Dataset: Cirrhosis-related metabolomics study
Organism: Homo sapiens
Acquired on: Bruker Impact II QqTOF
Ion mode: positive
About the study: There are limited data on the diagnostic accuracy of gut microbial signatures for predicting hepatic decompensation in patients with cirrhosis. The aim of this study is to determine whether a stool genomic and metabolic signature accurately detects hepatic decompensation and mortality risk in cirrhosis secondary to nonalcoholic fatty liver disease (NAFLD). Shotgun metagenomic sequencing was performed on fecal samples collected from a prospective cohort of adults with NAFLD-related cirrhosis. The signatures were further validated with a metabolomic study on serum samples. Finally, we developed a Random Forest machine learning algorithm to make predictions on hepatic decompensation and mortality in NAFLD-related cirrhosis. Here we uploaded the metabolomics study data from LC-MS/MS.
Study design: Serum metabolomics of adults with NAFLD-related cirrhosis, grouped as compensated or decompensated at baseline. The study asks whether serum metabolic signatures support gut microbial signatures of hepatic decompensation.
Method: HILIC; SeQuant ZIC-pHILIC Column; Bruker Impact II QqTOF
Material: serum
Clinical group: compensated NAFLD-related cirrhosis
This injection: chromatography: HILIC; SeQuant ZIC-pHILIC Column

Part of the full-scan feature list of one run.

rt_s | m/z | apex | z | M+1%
1918 | 155.113 | 6.6e2 | - | -
1919 | 314.274 | 6.9e2 | - | -
1919 | 73.068 | 4.5e2 | - | -
1920 | 213.154 | 5.4e2 | - | -
1921 | 428.283 | 7.1e2 | - | -
1921 | 154.067 | 8.4e2 | - | -
1923 | 199.176 | 4.3e2 | - | -
1923 | 124.092 | 6.6e2 | - | -
1925 | 115.075 | 8.5e2 | - | -
1925 | 241.222 | 5.2e2 | - | -
1925 | 268.020 | 1.2e3 | - | -
1925 | 283.269 | 1.2e3 | - | -
1925 | 119.093 | 4.6e2 | - | -
1927 | 185.160 | 5.5e2 | - | -
1928 | 239.155 | 7.6e2 | - | -
1928 | 211.175 | 6.0e2 | - | -
1931 | 376.349 | 7.8e2 | - | -
1931 | 147.118 | 6.7e2 | - | -
1931 | 155.112 | 5.7e2 | - | -
1931 | 388.262 | 8.0e2 | - | -
1931 | 115.091 | 7.1e2 | - | -
1933 | 428.288 | 5.1e2 | - | -
1933 | 344.234 | 6.2e2 | - | -
1933 | 682.497 | 4.7e2 | - | -
1935 | 347.203 | 8.6e2 | - | -
1935 | 199.101 | 5.5e2 | - | -
1936 | 325.317 | 8.1e2 | - | -
1936 | 241.187 | 8.0e2 | - | -
1936 | 345.213 | 7.3e2 | - | -
1936 | 433.245 | 6.4e2 | - | -
1936 | 171.107 | 5.2e2 | - | -
1936 | 181.077 | 4.8e2 | - | -
1938 | 152.087 | 6.0e2 | - | -
1938 | 282.105 | 1.2e3 | - | -
1938 | 137.076 | 7.8e2 | - | -
1938 | 382.090 | 5.5e2 | - | -
1938 | 313.280 | 4.8e2 | - | -
1938 | 314.156 | 4.7e2 | - | -
1940 | 210.093 | 9.2e2 | - | -
1940 | 166.102 | 6.4e2 | - | -
1941 | 130.091 | 8.9e2 | - | -
1941 | 329.218 | 8.7e2 | - | -
1941 | 211.175 | 5.8e2 | - | -
1941 | 476.282 | 3.9e2 | - | -
1941 | 339.335 | 5.7e2 | - | -
1941 | 286.243 | 4.6e2 | - | -
1943 | 91.059 | 8.0e2 | - | -
1943 | 340.042 | 7.0e2 | - | -
1943 | 476.313 | 3.9e2 | - | -
1944 | 141.096 | 5.9e2 | - | -
1945 | 159.070 | 7.0e2 | - | -
1945 | 432.287 | 5.4e2 | - | -
1945 | 229.204 | 5.2e2 | - | -
1945 | 312.213 | 3.9e2 | - | -
1946 | 262.258 | 8.1e2 | - | -
1946 | 240.060 | 5.7e2 | - | -
1947 | 348.316 | 5.1e2 | - | -
1947 | 101.064 | 4.1e2 | - | -
1948 | 403.097 | 8.9e2 | - | -
1948 | 339.352 | 6.6e2 | - | -
1948 | 239.155 | 6.6e2 | - | -
1948 | 89.063 | 6.0e2 | - | -
1948 | 251.193 | 4.5e2 | - | -
1950 | 255.235 | 7.4e2 | - | -
1950 | 147.118 | 5.1e2 | - | -
1951 | 128.086 | 7.2e2 | - | -
1951 | 419.322 | 6.5e2 | - | -
1954 | 420.341 | 7.8e2 | - | -
1954 | 171.107 | 6.8e2 | - | -
1954 | 244.196 | 5.6e2 | - | -
1955 | 137.076 | 6.3e2 | - | -
1955 | 561.318 | 5.2e2 | - | -
1956 | 255.238 | 6.8e2 | - | -
1956 | 296.122 | 5.3e2 | - | -
1956 | 283.233 | 5.0e2 | - | -
1958 | 269.217 | 7.2e2 | - | -
1958 | 102.132 | 6.9e2 | - | -
1958 | 255.200 | 4.6e2 | - | -
1959 | 682.496 | 5.9e2 | - | -
1959 | 141.118 | 8.4e2 | - | -
1959 | 391.292 | 5.6e2 | - | -
1960 | 496.348 | 8.2e2 | - | -
1960 | 696.937 | 8.1e2 | - | -
1960 | 428.286 | 7.9e2 | - | -
1961 | 311.207 | 1.4e3 | - | -
1961 | 168.076 | 5.1e2 | - | -
1963 | 115.076 | 5.8e2 | - | -
1963 | 181.078 | 5.6e2 | - | -
1963 | 155.113 | 5.4e2 | - | -
1963 | 388.265 | 4.7e2 | - | -
1965 | 172.139 | 6.1e2 | - | -
1965 | 251.193 | 5.4e2 | - | -
1965 | 393.248 | 7.3e2 | - | -
1965 | 213.154 | 6.0e2 | - | -
1965 | 251.993 | 5.1e2 | - | -
1966 | 433.250 | 8.1e2 | - | -
1966 | 100.080 | 5.8e2 | - | -
1966 | 419.322 | 5.4e2 | - | -
1966 | 109.106 | 4.5e2 | - | -
1968 | 229.204 | 5.9e2 | - | -
1968 | 109.080 | 1.0e3 | - | -
1968 | 166.103 | 6.4e2 | - | -
1970 | 241.186 | 5.3e2 | - | -
1970 | 110.064 | 4.9e2 | - | -
1970 | 388.261 | 5.5e2 | - | -
1970 | 238.081 | 4.4e2 | - | -
1972 | 115.073 | 5.3e2 | - | -
1972 | 723.950 | 4.9e2 | - | -
1973 | 246.214 | 8.6e2 | - | -
1973 | 452.284 | 7.7e2 | - | -
1973 | 345.212 | 6.9e2 | - | -
1973 | 382.090 | 5.4e2 | - | -
1977 | 155.112 | 5.4e2 | - | -
1977 | 241.222 | 4.6e2 | - | -
1978 | 347.203 | 9.0e2 | - | -
1978 | 115.075 | 8.4e2 | - | -
1978 | 296.123 | 5.9e2 | - | -
1979 | 339.352 | 8.1e2 | - | -
1979 | 345.214 | 6.2e2 | - | -
1979 | 73.068 | 5.6e2 | - | -
1979 | 696.939 | 5.5e2 | - | -
1979 | 113.076 | 4.8e2 | - | -
1980 | 211.176 | 6.2e2 | - | -
1980 | 251.992 | 5.1e2 | - | -
1980 | 117.096 | 5.1e2 | - | -
1980 | 682.500 | 4.7e2 | - | -
1980 | 435.258 | 8.7e2 | - | -
1980 | 391.289 | 6.5e2 | - | -
1980 | 101.064 | 5.3e2 | - | -
1982 | 723.943 | 5.2e2 | - | -
1982 | 313.279 | 5.3e2 | - | -
1983 | 172.139 | 6.1e2 | - | -
1983 | 419.320 | 5.2e2 | - | -
1985 | 136.066 | 8.4e2 | - | -
1986 | 663.467 | 8.4e2 | - | -
1986 | 152.087 | 7.4e2 | - | -
1986 | 454.300 | 5.1e2 | - | -
1986 | 344.234 | 5.8e2 | - | -
1988 | 313.150 | 1.9e3 | - | -
1988 | 163.138 | 6.8e2 | - | -
1989 | 391.290 | 5.5e2 | - | -
1989 | 325.316 | 6.4e2 | - | -
1990 | 696.933 | 5.5e2 | - | -
1992 | 723.948 | 6.4e2 | - | -
1992 | 137.076 | 5.9e2 | - | -
1992 | 313.281 | 4.4e2 | - | -
1992 | 628.385 | 1.0e3 | - | -
1992 | 347.203 | 7.0e2 | - | -
1994 | 255.239 | 5.9e2 | - | -
1994 | 124.044 | 5.7e2 | - | -
1995 | 297.285 | 8.3e2 | - | -
1995 | 115.091 | 6.6e2 | - | -
1995 | 171.106 | 5.1e2 | - | -
1996 | 296.123 | 5.6e2 | - | -
1996 | 419.323 | 4.7e2 | - | -
1997 | 168.077 | 5.6e2 | - | -
1998 | 113.064 | 7.7e2 | - | -
1998 | 244.198 | 6.0e2 | - | -
1999 | 181.079 | 5.8e2 | - | -
2000 | 452.285 | 6.8e2 | - | -
2000 | 227.177 | 6.0e2 | - | -
2000 | 133.109 | 5.6e2 | - | -
2000 | 101.064 | 4.8e2 | - | -
2000 | 426.220 | 4.3e2 | - | -
2001 | 340.042 | 8.9e2 | - | -
2003 | 128.087 | 8.9e2 | - | -
2003 | 682.494 | 4.6e2 | - | -
2005 | 110.064 | 7.6e2 | - | -
2005 | 89.064 | 7.4e2 | - | -
2005 | 251.192 | 6.4e2 | - | -
2005 | 428.286 | 6.2e2 | - | -
2007 | 664.466 | 8.3e2 | - | -
2007 | 388.264 | 5.8e2 | - | -
2007 | 155.112 | 5.3e2 | - | -
2007 | 163.138 | 5.2e2 | - | -
2007 | 227.181 | 5.8e2 | - | -
2007 | 419.321 | 7.7e2 | - | -
2007 | 113.075 | 5.4e2 | - | -
2007 | 300.210 | 3.8e2 | - | -
2009 | 269.255 | 6.9e2 | - | -
2010 | 348.317 | 4.5e2 | - | -
2010 | 314.277 | 3.9e2 | - | -
2012 | 325.316 | 6.1e2 | - | -
2014 | 159.070 | 8.7e2 | - | -
2014 | 309.234 | 4.7e2 | - | -
2015 | 416.227 | 8.3e2 | - | -
2015 | 393.246 | 7.1e2 | - | -
2015 | 123.086 | 4.6e2 | - | -
2017 | 240.059 | 7.7e2 | - | -
2017 | 172.139 | 5.1e2 | - | -
2017 | 282.285 | 4.7e2 | - | -
2017 | 496.348 | 6.8e2 | - | -
2017 | 229.204 | 5.3e2 | - | -
2019 | 681.493 | 1.6e3 | - | -
2019 | 391.292 | 5.3e2 | - | -
2019 | 313.281 | 4.9e2 | - | -
2019 | 255.238 | 4.8e2 | - | -
2021 | 296.122 | 8.5e2 | - | -
2022 | 124.045 | 6.2e2 | - | -
2025 | 128.086 | 7.8e2 | - | -
2025 | 682.493 | 5.2e2 | - | -
2026 | 345.212 | 1.0e3 | - | -
2026 | 309.233 | 4.8e2 | - | -
2028 | 344.237 | 6.9e2 | - | -
2028 | 132.070 | 6.2e2 | - | -
2028 | 166.103 | 5.8e2 | - | -
2028 | 269.253 | 6.2e2 | - | -
2028 | 296.120 | 5.1e2 | - | -
2028 | 127.080 | 3.8e2 | - | -
2030 | 628.385 | 7.7e2 | - | -
2030 | 144.987 | 6.6e2 | - | -
2030 | 89.064 | 6.6e2 | - | -
2030 | 428.285 | 5.4e2 | - | -
2030 | 452.283 | 5.4e2 | - | -
2032 | 110.065 | 9.3e2 | - | -
2032 | 89.075 | 6.3e2 | - | -
2032 | 133.109 | 6.0e2 | - | -
2032 | 496.349 | 4.4e2 | - | -
2033 | 297.249 | 5.4e2 | - | -
2035 | 393.250 | 6.8e2 | - | -
2037 | 126.072 | 8.5e2 | - | -
2037 | 168.075 | 8.3e2 | - | -
2037 | 696.932 | 6.7e2 | - | -
2037 | 163.138 | 6.0e2 | - | -
2037 | 124.044 | 5.6e2 | - | -
2040 | 452.282 | 5.3e2 | - | -
2040 | 297.248 | 4.8e2 | - | -
2043 | 185.124 | 5.6e2 | - | -
2043 | 244.197 | 5.1e2 | - | -
2043 | 172.139 | 4.5e2 | - | -
2043 | 435.257 | 7.3e2 | - | -
2043 | 561.321 | 4.9e2 | - | -
2043 | 382.090 | 5.9e2 | - | -
2043 | 226.081 | 3.9e2 | - | -
2046 | 132.070 | 4.8e2 | - | -
2046 | 101.064 | 4.8e2 | - | -
2046 | 239.155 | 8.1e2 | - | -
2046 | 168.079 | 6.6e2 | - | -
2046 | 269.218 | 5.5e2 | - | -
2046 | 126.072 | 5.2e2 | - | -
2049 | 297.285 | 7.1e2 | - | -
2049 | 391.291 | 6.8e2 | - | -
2049 | 162.081 | 5.8e2 | - | -
2050 | 388.261 | 4.7e2 | - | -
2051 | 339.352 | 7.6e2 | - | -
2051 | 137.076 | 7.0e2 | - | -
2052 | 255.239 | 6.8e2 | - | -
2052 | 376.349 | 6.7e2 | - | -
2052 | 159.071 | 6.4e2 | - | -
2052 | 123.086 | 4.4e2 | - | -
2053 | 344.233 | 6.6e2 | - | -
2054 | 162.082 | 6.5e2 | - | -
2056 | 199.175 | 5.0e2 | - | -
2056 | 251.193 | 4.6e2 | - | -
2056 | 211.175 | 4.5e2 | - | -
2057 | 345.212 | 7.1e2 | - | -
2057 | 113.064 | 7.0e2 | - | -
2057 | 314.153 | 5.5e2 | - | -
2057 | 113.074 | 4.8e2 | - | -
2059 | 403.101 | 6.8e2 | - | -
2059 | 251.994 | 6.0e2 | - | -
2060 | 128.086 | 7.5e2 | - | -
2060 | 452.284 | 5.7e2 | - | -
2060 | 419.324 | 5.6e2 | - | -
2060 | 244.198 | 5.0e2 | - | -
2060 | 251.191 | 6.8e2 | - | -
2060 | 411.257 | 5.6e2 | - | -
2062 | 144.986 | 5.8e2 | - | -
2062 | 227.181 | 5.7e2 | - | -
2062 | 229.204 | 5.2e2 | - | -
2063 | 628.381 | 8.5e2 | - | -
2065 | 681.488 | 1.4e3 | - | -
2065 | 311.301 | 6.8e2 | - | -
2066 | 696.937 | 6.4e2 | - | -
2068 | 297.285 | 7.2e2 | - | -
2068 | 101.064 | 6.0e2 | - | -
2070 | 393.247 | 6.9e2 | - | -
2070 | 344.233 | 5.4e2 | - | -
2071 | 171.107 | 5.5e2 | - | -
2072 | 166.103 | 8.6e2 | - | -
2072 | 133.109 | 7.1e2 | - | -
2072 | 435.259 | 6.1e2 | - | -
2073 | 159.070 | 5.5e2 | - | -
2073 | 312.212 | 4.3e2 | - | -
2075 | 283.269 | 6.5e2 | - | -
2075 | 199.175 | 4.9e2 | - | -
2077 | 428.286 | 5.1e2 | - | -
2077 | 561.317 | 5.0e2 | - | -
2077 | 239.153 | 6.9e2 | - | -
2080 | 347.202 | 5.7e2 | - | -
2080 | 255.238 | 5.1e2 | - | -
2080 | 167.112 | 5.0e2 | - | -
2080 | 244.196 | 5.0e2 | - | -
2082 | 297.249 | 7.3e2 | - | -
2082 | 229.204 | 5.4e2 | - | -
2085 | 528.278 | 5.2e2 | - | -
2085 | 163.139 | 4.8e2 | - | -
2085 | 115.077 | 8.2e2 | - | -
2088 | 144.988 | 6.5e2 | - | -
2090 | 344.235 | 6.8e2 | - | -
2090 | 304.181 | 4.3e2 | - | -
2091 | 168.075 | 6.6e2 | - | -
2091 | 269.253 | 5.7e2 | - | -
2091 | 426.220 | 5.5e2 | - | -
2091 | 143.087 | 5.3e2 | - | -
2091 | 163.080 | 4.9e2 | - | -
2093 | 251.996 | 5.8e2 | - | -
2096 | 109.105 | 3.9e2 | - | -
2098 | 435.256 | 5.3e2 | - | -
